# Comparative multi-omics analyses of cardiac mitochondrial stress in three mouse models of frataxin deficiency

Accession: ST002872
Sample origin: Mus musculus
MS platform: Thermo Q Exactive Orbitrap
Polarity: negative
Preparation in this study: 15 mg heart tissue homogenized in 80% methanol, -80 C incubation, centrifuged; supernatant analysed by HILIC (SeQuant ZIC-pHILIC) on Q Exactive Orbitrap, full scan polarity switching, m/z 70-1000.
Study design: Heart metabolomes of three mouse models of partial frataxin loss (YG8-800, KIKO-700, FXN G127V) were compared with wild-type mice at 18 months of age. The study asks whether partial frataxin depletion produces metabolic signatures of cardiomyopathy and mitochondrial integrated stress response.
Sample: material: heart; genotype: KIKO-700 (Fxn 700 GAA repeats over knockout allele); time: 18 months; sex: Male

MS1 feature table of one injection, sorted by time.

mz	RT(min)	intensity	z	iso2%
149.010	5.12	3.5e4	-	-
125.900	5.12	1.9e4	-	-
291.027	5.12	1.6e4	-	-
162.982	5.12	1.4e4	-	-
145.041	5.12	1.2e4	-	-
226.049	5.14	2.8e4	-	-
204.000	5.14	1.9e4	-	-
202.108	5.14	1.3e4	-	-
87.045	5.16	1.1e5	-	-
176.981	5.16	3.8e4	-	-
186.150	5.16	2.6e4	-	-
290.161	5.16	2.3e4	-	-
126.002	5.16	1.7e4	-	-
168.005	5.16	1.6e4	-	-
195.933	5.16	1.4e4	-	-
301.057	5.16	1.4e4	-	-
427.054	5.16	1.4e4	-	-
246.171	5.16	1.2e4	-	-
156.991	5.18	9.5e4	-	-
473.182	5.18	8.1e4	1	-
121.041	5.18	3.2e4	-	-
250.093	5.18	2.6e4	-	-
137.967	5.18	2.3e4	-	-
301.981	5.18	1.8e4	-	-
119.025	5.18	1.7e4	-	-
230.140	5.18	1.6e4	-	-
178.978	5.18	1.6e4	-	-
213.186	5.18	1.6e4	-	-
263.012	5.18	1.5e4	-	-
170.011	5.18	1.4e4	-	-
148.999	5.18	1.3e4	-	-
188.002	5.20	2.2e4	-	-
365.031	5.20	1.7e4	-	-
131.054	5.20	1.4e4	-	-
117.929	5.20	1.4e4	-	-
402.109	5.20	1.3e4	-	-
106.981	5.20	1.2e4	-	-
135.012	5.22	4.7e4	-	-
219.977	5.22	4.4e4	-	-
138.030	5.22	3.7e4	-	-
406.051	5.22	1.9e4	-	-
134.041	5.25	8.4e4	-	-
158.118	5.25	6.0e4	-	-
127.001	5.25	6.0e4	-	-
557.258	5.25	5.1e4	-	-
152.986	5.25	2.2e4	-	-
114.936	5.27	7.4e4	-	-
209.045	5.27	5.8e4	-	-
134.040	5.27	5.6e4	-	-
188.093	5.27	3.2e4	-	-
126.936	5.27	2.8e4	-	-
145.062	5.27	2.1e4	-	-
409.117	5.27	2.0e4	-	-
157.033	5.27	1.8e4	-	-
239.140	5.29	2.7e4	-	-
208.061	5.29	2.4e4	-	-
351.066	5.29	2.3e4	-	-
136.053	5.29	2.2e4	-	-
145.014	5.29	1.9e4	-	-
81.529	5.31	1.2e5	-	-
122.033	5.31	4.3e4	-	-
364.067	5.31	4.1e4	-	-
125.900	5.31	2.7e4	-	-
169.025	5.31	2.4e4	-	-
293.176	5.31	2.1e4	-	-
237.091	5.31	1.2e4	-	-
392.088	5.32	9.5e4	1	-
190.054	5.32	8.8e4	-	-
134.007	5.32	4.4e4	-	-
329.064	5.32	3.6e4	-	-
356.122	5.32	3.2e4	-	-
314.100	5.32	2.7e4	-	-
134.088	5.34	7.6e4	-	-
134.054	5.34	6.9e4	-	-
288.072	5.34	6.3e4	-	-
305.023	5.34	5.3e4	-	-
380.083	5.34	5.0e4	-	-
541.172	5.34	4.0e4	-	-
126.987	5.34	3.6e4	-	-
75.518	5.34	3.5e4	-	-
304.045	5.34	2.9e4	-	-
332.061	5.34	2.7e4	-	-
265.974	5.34	2.5e4	-	-
193.062	5.34	2.3e4	-	-
119.976	5.34	2.3e4	-	-
134.051	5.36	9.7e4	-	-
430.095	5.36	6.7e4	-	-
445.147	5.36	5.1e4	-	-
424.078	5.36	4.8e4	-	-
348.071	5.36	3.1e4	-	-
179.046	5.36	2.7e4	-	-
213.015	5.36	2.5e4	-	-
114.002	5.36	2.2e4	-	-
354.105	5.36	1.7e4	-	-
384.152	5.38	9.6e4	1	-
114.936	5.38	5.6e4	-	-
125.900	5.38	3.6e4	-	-
355.100	5.38	3.4e4	-	-
555.168	5.38	3.3e4	-	-
214.523	5.38	1.2e4	-	-
81.780	5.38	1.2e4	-	-
107.036	5.40	1.1e5	-	-
309.096	5.40	9.1e4	-	-
350.071	5.40	4.1e4	-	-
201.113	5.40	4.0e4	-	-
366.014	5.40	3.5e4	-	-
313.091	5.40	2.8e4	-	-
276.072	5.40	1.3e4	-	-
408.114	5.42	1.2e5	-	-
302.052	5.42	6.4e4	-	-
326.262	5.42	6.4e4	-	-
137.987	5.42	5.9e4	-	-
370.075	5.42	5.0e4	-	-
326.045	5.42	3.6e4	-	-
246.981	5.42	3.4e4	-	-
229.039	5.42	2.9e4	-	-
328.063	5.42	2.6e4	-	-
112.988	5.42	1.9e4	-	-
324.048	5.44	6.5e4	-	-
134.006	5.44	6.3e4	-	-
154.026	5.44	4.7e4	-	-
121.041	5.44	4.1e4	-	-
301.926	5.44	2.7e4	-	-
127.076	5.44	2.6e4	-	-
506.081	5.44	2.6e4	-	-
408.101	5.46	1.3e5	1	-
100.961	5.46	5.5e4	-	-
146.013	5.46	3.0e4	-	-
166.025	5.46	2.3e4	-	-
141.067	5.46	2.2e4	-	-
134.057	5.46	2.0e4	-	-
144.045	5.46	1.9e4	-	-
216.050	5.46	1.9e4	-	-
185.057	5.46	1.8e4	-	-
133.992	5.48	7.0e4	-	-
121.944	5.48	4.7e4	-	-
302.089	5.48	2.3e4	-	-
277.145	5.48	2.0e4	-	-
273.091	5.48	1.8e4	-	-
123.045	5.48	1.8e4	-	-
199.097	5.48	1.6e4	-	-
118.969	5.50	8.7e4	-	-
219.977	5.50	5.2e4	-	-
490.103	5.50	4.0e4	-	-
263.012	5.50	3.3e4	-	-
401.144	5.50	2.4e4	-	-
194.013	5.50	2.2e4	-	-
140.072	5.50	1.6e4	-	-
125.007	5.50	1.6e4	-	-
185.155	5.50	1.4e4	-	-
210.044	5.53	7.5e4	-	-
134.089	5.53	4.4e4	-	-
143.021	5.53	3.4e4	-	-
171.041	5.53	2.3e4	-	-
143.991	5.55	1.0e5	-	-
182.023	5.55	4.9e4	-	-
172.021	5.55	4.1e4	-	-
218.049	5.55	3.2e4	-	-
153.981	5.55	2.1e4	-	-
490.118	5.55	1.8e4	-	-
145.014	5.55	1.5e4	-	-
98.036	5.55	1.3e4	-	-
146.046	5.57	1.2e5	-	-
124.007	5.57	1.2e5	-	-
170.024	5.57	1.1e5	-	-
152.002	5.57	1.9e4	-	-
334.187	5.57	1.9e4	-	-
195.933	5.57	1.7e4	-	-
352.104	5.57	1.7e4	-	-
119.039	5.57	1.6e4	-	-
406.051	5.57	1.6e4	-	-
206.046	5.57	1.5e4	-	-
186.041	5.57	1.4e4	-	-
184.019	5.57	1.4e4	-	-
185.045	5.57	1.3e4	-	-
244.985	5.57	1.3e4	-	-
206.067	5.59	2.4e4	-	-
177.047	5.59	1.5e4	-	-
301.057	5.59	1.5e4	-	-
126.970	5.59	1.4e4	-	-
232.046	5.59	1.4e4	-	-
300.010	5.59	1.3e4	-	-
427.053	5.59	1.3e4	-	-
315.120	5.59	1.2e4	-	-
109.034	5.61	1.6e4	-	-
144.038	5.61	1.5e4	-	-
145.041	5.61	1.5e4	-	-
154.037	5.61	1.5e4	-	-
280.978	5.61	1.4e4	-	-
310.114	5.61	1.3e4	-	-
387.025	5.61	1.2e4	-	-
173.118	5.61	1.2e4	-	-
301.981	5.63	2.8e4	-	-
204.000	5.63	2.6e4	-	-
198.975	5.63	2.5e4	-	-
356.965	5.63	2.5e4	-	-
119.039	5.63	1.5e4	-	-
198.041	5.63	1.5e4	-	-
276.958	5.63	1.4e4	-	-
115.023	5.63	1.4e4	-	-
214.049	5.63	1.3e4	-	-
209.057	5.63	1.2e4	-	-
210.008	5.65	9.2e4	-	-
149.988	5.65	7.2e4	-	-
381.009	5.65	5.4e4	-	-
109.000	5.65	4.0e4	-	-
141.011	5.65	1.9e4	-	-
170.082	5.65	1.5e4	-	-
159.041	5.65	1.4e4	-	-
83.014	5.65	1.3e4	-	-
117.075	5.65	1.3e4	-	-
234.976	5.65	1.2e4	-	-
274.962	5.67	3.4e4	-	-
194.955	5.67	2.7e4	-	-
258.984	5.67	2.3e4	-	-
178.072	5.67	2.0e4	-	-
188.072	5.67	1.9e4	-	-
340.987	5.67	1.8e4	-	-
131.054	5.67	1.5e4	-	-
383.984	5.67	1.5e4	-	-
150.042	5.72	3.1e4	-	-
97.041	5.72	1.4e4	-	-
119.025	5.72	1.3e4	-	-
168.005	5.74	1.0e5	-	-
167.021	5.74	7.9e4	-	-
168.989	5.74	2.9e4	-	-
162.077	5.74	1.7e4	-	-
103.004	5.74	1.3e4	-	-
271.046	5.74	1.2e4	-	-
186.113	5.76	2.7e4	-	-
463.012	5.76	1.8e4	-	-
178.087	5.78	2.0e4	-	-
153.056	5.78	1.7e4	-	-
166.993	5.78	1.2e4	-	-
162.982	5.78	1.2e4	-	-
194.049	5.80	6.4e4	-	-
146.028	5.80	4.9e4	-	-
112.048	5.80	1.9e4	-	-
250.145	5.80	1.7e4	-	-
208.119	5.80	1.6e4	-	-
441.017	5.80	1.4e4	-	-
176.039	5.83	6.6e4	-	-
204.970	5.83	2.4e4	-	-
146.012	5.83	2.1e4	-	-
127.034	5.83	1.7e4	-	-
114.936	5.85	6.8e4	-	-
112.047	5.85	2.1e4	-	-
177.048	5.85	1.5e4	-	-
150.948	5.85	1.4e4	-	-
112.015	5.87	4.3e4	-	-
149.946	5.87	2.8e4	-	-
119.976	5.87	1.8e4	-	-
119.039	5.87	1.7e4	-	-
241.035	5.87	1.7e4	-	-
151.008	5.87	1.4e4	-	-
116.043	5.87	1.2e4	-	-
205.025	5.87	1.2e4	-	-
138.031	5.89	3.9e4	-	-
101.981	5.89	1.5e4	-	-
293.176	5.89	1.4e4	-	-
285.026	5.89	1.3e4	-	-
150.002	5.91	2.0e4	-	-
286.003	5.91	1.7e4	-	-
126.970	5.91	1.6e4	-	-
99.028	5.91	1.2e4	-	-
125.900	5.93	2.0e4	-	-
184.038	5.93	1.7e4	-	-
117.075	5.93	1.5e4	-	-
109.000	5.96	3.9e4	-	-
190.072	5.96	3.0e4	-	-
170.833	5.96	1.9e4	-	-
152.012	5.96	1.7e4	-	-
119.025	5.96	1.3e4	-	-
194.988	5.96	1.3e4	-	-
151.021	5.98	1.2e4	-	-
203.030	5.98	1.2e4	-	-
187.010	6.00	1.5e4	-	-
146.010	6.02	3.1e4	-	-
144.103	6.02	2.6e4	-	-
97.029	6.02	1.7e4	-	-
82.030	6.02	1.3e4	-	-
383.024	6.04	2.2e4	-	-
264.145	6.04	2.0e4	-	-
158.118	6.04	2.0e4	-	-
120.066	6.04	1.8e4	-	-
271.046	6.04	1.6e4	-	-
305.088	6.04	1.5e4	-	-
125.900	6.04	1.4e4	-	-
410.043	6.04	1.3e4	-	-
173.118	6.04	1.2e4	-	-
385.074	6.06	2.5e4	-	-
216.124	6.06	2.0e4	-	-
244.985	6.06	1.7e4	-	-
344.073	6.06	1.6e4	-	-
407.068	6.08	5.6e4	-	-
301.021	6.08	5.2e4	-	-
487.131	6.08	3.7e4	-	-
328.040	6.08	3.6e4	-	-
401.051	6.08	3.2e4	-	-
407.055	6.08	3.1e4	-	-
147.066	6.08	3.0e4	-	-
347.047	6.08	1.9e4	-	-
423.033	6.08	1.3e4	-	-
378.061	6.11	4.8e4	-	-
200.056	6.11	4.6e4	-	-
483.055	6.11	3.4e4	-	-
289.068	6.11	3.3e4	-	-
244.059	6.11	2.9e4	-	-
429.050	6.11	2.8e4	-	-
139.023	6.11	1.6e4	-	-
505.036	6.11	1.6e4	-	-
341.039	6.11	1.4e4	-	-
228.051	6.13	4.1e4	-	-
128.030	6.13	2.4e4	-	-
180.034	6.13	2.0e4	-	-
108.974	6.13	1.6e4	-	-
151.008	6.13	1.5e4	-	-
306.040	6.13	1.4e4	-	-
149.989	6.15	6.1e4	-	-
245.066	6.15	4.8e4	-	-
109.000	6.15	3.5e4	-	-
96.987	6.15	1.8e4	-	-
177.048	6.15	1.7e4	-	-
360.998	6.15	1.4e4	-	-
149.988	6.17	6.9e4	-	-
130.042	6.17	5.0e4	-	-
109.001	6.17	3.8e4	-	-
110.001	6.17	3.4e4	-	-
243.052	6.17	2.7e4	-	-
299.161	6.17	2.7e4	-	-
128.031	6.17	2.5e4	-	-
202.029	6.17	1.7e4	-	-
258.984	6.17	1.7e4	-	-
177.034	6.17	1.6e4	-	-
216.088	6.17	1.4e4	-	-
212.002	6.19	5.1e4	-	-
195.087	6.19	3.6e4	-	-
168.066	6.19	2.6e4	-	-
463.012	6.19	1.5e4	-	-
213.124	6.21	1.1e5	1	-
177.048	6.21	1.6e4	-	-
109.034	6.21	1.6e4	-	-
94.981	6.21	1.4e4	-	-
142.996	6.21	1.3e4	-	-
112.055	6.21	1.3e4	-	-
159.041	6.21	1.3e4	-	-
148.906	6.23	3.6e4	-	-
284.030	6.23	1.6e4	-	-
138.028	6.23	1.4e4	-	-
131.054	6.23	1.4e4	-	-
301.056	6.23	1.4e4	-	-
145.025	6.23	1.3e4	-	-
191.010	6.23	1.2e4	-	-
202.018	6.23	1.2e4	-	-
138.056	6.25	5.8e4	-	-
263.117	6.25	3.9e4	-	-
245.077	6.25	2.6e4	-	-
178.880	6.25	2.1e4	-	-
273.145	6.25	1.6e4	-	-
101.981	6.25	1.3e4	-	-
146.908	6.28	8.3e4	-	-
168.005	6.30	1.0e5	-	-
167.021	6.30	7.7e4	-	-
329.085	6.30	6.5e4	-	-
379.101	6.30	4.2e4	-	-
157.062	6.30	1.8e4	-	-
183.041	6.32	1.5e4	-	-
138.039	6.32	1.3e4	-	-
308.073	6.32	1.2e4	-	-
150.044	6.34	2.1e4	-	-
125.047	6.34	1.8e4	-	-
193.062	6.34	1.4e4	-	-
201.113	6.34	1.3e4	-	-
173.005	6.36	3.6e4	-	-
268.976	6.36	1.7e4	-	-
92.025	6.36	1.3e4	-	-
160.999	6.36	1.2e4	-	-
152.001	6.36	1.2e4	-	-
136.028	6.38	9.7e4	-	-
293.020	6.38	9.6e4	-	-
375.054	6.38	7.5e4	-	-
194.049	6.38	2.9e4	-	-
369.038	6.38	2.4e4	-	-
302.012	6.38	2.3e4	-	-
276.990	6.38	2.1e4	-	-
232.999	6.38	1.9e4	-	-
150.004	6.38	1.6e4	-	-
309.026	6.38	1.5e4	-	-
277.144	6.38	1.2e4	-	-
171.008	6.40	1.1e5	-	-
375.023	6.40	8.7e4	-	-
359.046	6.40	7.0e4	1	-
277.043	6.40	5.6e4	-	-
274.993	6.40	5.3e4	-	-
217.021	6.40	4.6e4	-	-
157.013	6.40	3.8e4	-	-
351.010	6.40	2.3e4	-	-
533.044	6.40	2.2e4	-	-
457.058	6.40	2.1e4	-	-
435.063	6.40	1.6e4	-	-
